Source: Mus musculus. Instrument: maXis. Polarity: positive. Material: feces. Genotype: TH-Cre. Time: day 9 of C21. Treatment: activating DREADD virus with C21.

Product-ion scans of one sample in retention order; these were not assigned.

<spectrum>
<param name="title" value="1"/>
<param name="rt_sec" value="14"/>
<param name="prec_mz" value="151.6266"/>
<mz_array>84.0788 110.0325 114.1262 135.0280 98.9738 58.0650 109.0520 141.1369 86.9919 105.0024 68.9808 110.9736 110.0079 128.1402 67.0546 85.0844 136.0140 86.0958 95.0583 82.0391 85.0266 128.0164 118.9197 74.0586 136.0353 109.0737 88.9878 110.0587</mz_array>
<intensity_array>999 734 685 673 653 343 305 273 237 236 235 231 192 187 170 167 159 153 148 138 133 131 130 129 126 113 112 111</intensity_array>
</spectrum>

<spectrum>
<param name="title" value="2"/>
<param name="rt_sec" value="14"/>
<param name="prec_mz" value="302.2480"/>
<mz_array>243.1689 84.0793 199.1426 244.1726 184.0957 215.1732 197.1634 156.0998 128.0690</mz_array>
<intensity_array>999 119 115 113 87 67 51 42 42</intensity_array>
</spectrum>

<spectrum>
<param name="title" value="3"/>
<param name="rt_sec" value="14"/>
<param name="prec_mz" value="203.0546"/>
<mz_array>128.0684 102.0531 114.0647 84.0794 98.9733 158.0785 142.0839 98.0581 123.0802 70.0634 156.0687 116.0695 95.0590 156.9737 129.0701 161.0291 96.0426 130.0827 84.0426 110.0671 138.0532 102.0897 140.0693 122.0686 113.0053 81.0432 134.0815 173.0276</mz_array>
<intensity_array>999 449 400 388 335 300 256 236 213 199 190 185 185 183 175 171 166 165 165 151 146 144 137 135 134 133 117 112</intensity_array>
</spectrum>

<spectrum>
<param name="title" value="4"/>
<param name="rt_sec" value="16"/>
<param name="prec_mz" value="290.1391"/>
<mz_array>146.0907 272.1208 84.0793 182.0895 144.0630 128.0784 147.0922 200.1012 111.0545 87.0421 166.0602 126.0556 130.0840 86.0587 99.0429 168.0704 189.0982 186.0861 180.0645 97.0277 163.0828 184.0710 98.9744 136.9297 110.0706 129.0649 166.0907 186.1138</mz_array>
<intensity_array>999 289 242 200 188 184 176 166 143 132 131 113 113 98 94 81 81 78 77 75 73 72 69 67 66 64 63 63</intensity_array>
</spectrum>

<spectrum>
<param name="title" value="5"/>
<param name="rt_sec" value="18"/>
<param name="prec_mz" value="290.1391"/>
<mz_array>146.0905 272.1223 212.1005 200.1004 137.0691 111.0526 128.0785 84.0785 180.0772 182.0907 254.1071 116.0701 147.1000 194.0936 166.0570 165.0643 114.0615 167.0944 178.0973 87.0425 227.1394 144.0602 126.0540 140.0734 178.8917 191.1167 130.0826 225.1239</mz_array>
<intensity_array>999 406 317 235 220 197 191 187 175 166 161 148 136 134 126 125 122 121 119 115 114 113 112 107 104 101 100 100</intensity_array>
</spectrum>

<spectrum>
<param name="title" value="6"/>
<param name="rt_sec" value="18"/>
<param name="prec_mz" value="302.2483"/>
<mz_array>243.1694 84.0801 199.1431 147.1116 158.0892 244.1716 130.0838 257.1105 156.0995 197.1623 256.1265 194.0784 110.0693 300.1652 215.1727 152.0738 184.0949 138.0914 176.0694 112.0779 141.0632 165.0999 221.0907 225.1259 222.0910 129.1010 100.0376 262.1362</mz_array>
<intensity_array>999 236 165 118 113 99 95 84 78 73 71 63 62 57 56 55 52 51 49 48 47 47 46 44 42 41 41 41</intensity_array>
</spectrum>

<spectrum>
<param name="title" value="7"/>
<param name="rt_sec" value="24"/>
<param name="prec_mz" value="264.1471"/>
<mz_array>200.1265 182.1157 228.1218 131.0563 201.1301 235.1444 84.0795 135.0880 152.0534 246.1357 87.0305 84.9581 96.0784 86.0962 165.1015 126.0538 140.1048 170.0803 147.0913 100.0199 110.0667 210.1138 160.0565 190.0688 150.0872 122.0679 135.0301 229.1297</mz_array>
<intensity_array>999 280 253 214 176 163 158 140 124 107 99 83 78 75 75 73 72 71 64 63 62 62 59 59 57 54 52 52</intensity_array>
</spectrum>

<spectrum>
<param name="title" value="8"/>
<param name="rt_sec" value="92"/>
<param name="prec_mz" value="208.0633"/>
<mz_array>162.0533 144.0418 163.0565 116.0463 134.0591 176.9825 84.9582 92.0481 168.9235</mz_array>
<intensity_array>999 435 201 193 130 71 65 57 51</intensity_array>
</spectrum>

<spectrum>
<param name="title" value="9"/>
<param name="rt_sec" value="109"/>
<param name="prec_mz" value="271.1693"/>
<mz_array>136.0744 130.9996 101.0585 144.0988 154.0856 126.0904 108.0781 149.0081 171.1134 94.0644 253.1550 158.9275 100.0777 226.0419 212.1002</mz_array>
<intensity_array>999 622 543 497 445 370 316 316 311 303 277 223 198 198 186</intensity_array>
</spectrum>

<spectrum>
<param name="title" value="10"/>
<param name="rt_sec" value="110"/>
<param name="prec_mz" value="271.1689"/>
<mz_array>136.0747 154.0848 171.1114 144.1006 108.0766 84.9597 126.0898 94.0654 188.9140 112.0735 194.9447 100.0767 130.9991</mz_array>
<intensity_array>999 646 628 612 572 465 333 280 241 216 211 201 201</intensity_array>
</spectrum>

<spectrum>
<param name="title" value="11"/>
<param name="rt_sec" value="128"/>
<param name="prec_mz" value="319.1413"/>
<mz_array>261.1302 262.1370 84.9558 165.0841 121.0982 134.0982</mz_array>
<intensity_array>999 127 125 110 103 102</intensity_array>
</spectrum>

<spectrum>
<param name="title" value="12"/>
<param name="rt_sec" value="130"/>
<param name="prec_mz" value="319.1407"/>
<mz_array>261.1301 262.1321 277.1311 241.1510 263.1361</mz_array>
<intensity_array>999 62 51 50 44</intensity_array>
</spectrum>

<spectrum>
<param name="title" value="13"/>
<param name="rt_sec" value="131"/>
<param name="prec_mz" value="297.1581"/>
<mz_array>295.1634 195.1109 133.0748 196.1142 177.0999 231.9268 222.9437 101.0591 149.1056 158.9287</mz_array>
<intensity_array>999 873 298 125 116 69 59 57 52 48</intensity_array>
</spectrum>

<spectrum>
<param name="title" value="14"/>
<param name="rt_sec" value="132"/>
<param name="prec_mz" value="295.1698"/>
<mz_array>195.1103 133.0742 177.0998 196.1144 101.0574 158.9253 84.9600 176.9335 250.9311 95.0594 194.9220</mz_array>
<intensity_array>999 203 168 106 96 74 67 67 65 49 41</intensity_array>
</spectrum>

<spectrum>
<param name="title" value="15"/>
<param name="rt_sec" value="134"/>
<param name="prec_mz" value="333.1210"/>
<mz_array>275.1084 84.0809 276.1141 233.0705</mz_array>
<intensity_array>999 78 69 55</intensity_array>
</spectrum>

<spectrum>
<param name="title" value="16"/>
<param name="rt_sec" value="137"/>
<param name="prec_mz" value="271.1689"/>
<mz_array>136.0734 154.0841 171.1122 126.0903 108.0781 144.0975 98.0963 83.0467 152.0666 130.9997 94.0642 158.9278 101.0603 137.0770 155.0883 84.0767 149.0095 114.0649 128.0686 153.0980 253.1526 138.0868 84.0571</mz_array>
<intensity_array>999 365 309 226 225 177 163 161 160 146 141 137 131 120 109 100 100 96 94 92 92 76 70</intensity_array>
</spectrum>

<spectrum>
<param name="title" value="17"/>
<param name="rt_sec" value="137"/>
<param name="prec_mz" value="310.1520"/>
<mz_array>146.0253 100.0208 104.9989</mz_array>
<intensity_array>999 235 67</intensity_array>
</spectrum>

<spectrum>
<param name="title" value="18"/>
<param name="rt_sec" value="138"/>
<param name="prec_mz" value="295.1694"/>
<mz_array>195.1110 133.0745 177.1006 95.0591 196.1151 101.0591 83.0469</mz_array>
<intensity_array>999 212 106 99 90 83 41</intensity_array>
</spectrum>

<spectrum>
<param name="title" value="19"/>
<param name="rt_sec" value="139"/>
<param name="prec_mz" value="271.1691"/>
<mz_array>136.0746 171.1122 94.0642 154.0851 152.0696 108.0810 131.0012 98.0960 144.1004 126.0895 81.0335 100.0745 108.0423 118.0642 138.0921 101.0572 155.0868 96.0419 83.0492 146.9082 149.0067 71.0582</mz_array>
<intensity_array>999 605 384 376 283 203 203 200 198 183 131 131 130 130 128 121 110 107 91 91 87 84</intensity_array>
</spectrum>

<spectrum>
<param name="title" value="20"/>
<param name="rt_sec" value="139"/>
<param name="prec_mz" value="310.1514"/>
<mz_array>146.0255 100.0198 104.9989 224.9169</mz_array>
<intensity_array>999 241 78 47</intensity_array>
</spectrum>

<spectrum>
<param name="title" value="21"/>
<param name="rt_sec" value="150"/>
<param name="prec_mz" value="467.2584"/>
<mz_array>362.2073 425.2406 423.2606 363.2072 380.2183 318.2153 191.1131 336.2296 426.2397 84.0793 381.2490 335.2479 210.1551 296.1596 130.0847 316.1980 449.2458 302.0698</mz_array>
<intensity_array>999 689 461 395 315 269 234 234 217 137 133 113 108 102 100 97 95 93</intensity_array>
</spectrum>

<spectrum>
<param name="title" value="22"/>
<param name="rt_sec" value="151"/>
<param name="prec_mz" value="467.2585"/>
<mz_array>362.2076 318.2168 423.2599 425.2382 320.1950 363.2135 379.2683 426.2420 191.1207 381.2482 252.1701 380.2202 424.2602 337.2591 449.2343 336.2251 379.2326 421.2455 275.1735 319.2192 296.1578 130.0845 129.1048 84.0781 155.1138 321.2041 128.1047 179.1154</mz_array>
<intensity_array>999 385 366 259 187 182 178 168 160 152 147 143 142 124 120 118 117 115 111 107 106 80 75 70 61 60 58 57</intensity_array>
</spectrum>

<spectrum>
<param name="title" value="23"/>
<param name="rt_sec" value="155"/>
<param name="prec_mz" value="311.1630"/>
<mz_array>311.1586 211.1068 193.0950 260.9341 209.1266 101.0577 309.1829 112.0391 194.1190 293.1519 295.0975 212.1091 136.0714 149.0669 288.9286 278.9397 156.0981 175.0875 111.0533 270.9174</mz_array>
<intensity_array>999 418 252 108 100 96 95 92 76 76 67 65 59 56 55 53 50 50 50 49</intensity_array>
</spectrum>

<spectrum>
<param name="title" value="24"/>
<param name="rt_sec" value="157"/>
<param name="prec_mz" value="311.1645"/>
<mz_array>211.1054 193.0955 112.0375 209.1269 309.1825 293.1501 101.0586 84.0783 156.8850 295.0943 136.0365 212.1044 109.0732 237.0336 252.9066 111.0503 210.1027 239.1100 96.0437 175.0839 309.1281</mz_array>
<intensity_array>999 865 256 214 198 190 134 115 102 100 99 96 94 89 84 79 75 75 66 63 62</intensity_array>
</spectrum>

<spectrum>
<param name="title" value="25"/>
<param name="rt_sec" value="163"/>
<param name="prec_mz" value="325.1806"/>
<mz_array>225.1217 207.1113 126.0536 307.1644 226.1248 125.0690 101.0582 208.1149 189.1007 163.0835 83.0472 151.0849 84.0799</mz_array>
<intensity_array>999 815 253 239 146 139 103 100 70 55 54 42 41</intensity_array>
</spectrum>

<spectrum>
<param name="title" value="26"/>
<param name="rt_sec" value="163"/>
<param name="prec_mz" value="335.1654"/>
<mz_array>235.1059 236.1132 135.0544 333.1522 110.0679 84.0810 280.9387 275.1486 107.0494 294.9018 101.0587 333.1905 131.0873 330.9227</mz_array>
<intensity_array>999 194 171 90 70 66 64 62 52 51 50 50 46 45</intensity_array>
</spectrum>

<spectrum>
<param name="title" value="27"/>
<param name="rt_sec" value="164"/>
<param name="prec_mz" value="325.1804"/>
<mz_array>225.1219 207.1114 126.0531 307.1652 226.1252 125.0690 208.1165 163.0856 124.0608 101.0582 83.0479 189.1014</mz_array>
<intensity_array>999 766 318 259 180 172 118 99 91 75 44 41</intensity_array>
</spectrum>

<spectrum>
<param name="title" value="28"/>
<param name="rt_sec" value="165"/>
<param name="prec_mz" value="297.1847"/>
<mz_array>197.1277 214.9177 84.0797 162.0885 279.1700 198.1087 158.9247 204.9336 110.0694 176.9329 180.1017</mz_array>
<intensity_array>999 425 393 345 345 320 300 289 274 266 266</intensity_array>
</spectrum>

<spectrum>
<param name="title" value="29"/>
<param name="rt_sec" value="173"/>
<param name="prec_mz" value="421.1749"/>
<mz_array>363.1618 364.1644 305.1541</mz_array>
<intensity_array>999 160 95</intensity_array>
</spectrum>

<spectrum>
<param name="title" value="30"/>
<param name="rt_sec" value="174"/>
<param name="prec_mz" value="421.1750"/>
<mz_array>363.1619 364.1652 305.1549</mz_array>
<intensity_array>999 182 165</intensity_array>
</spectrum>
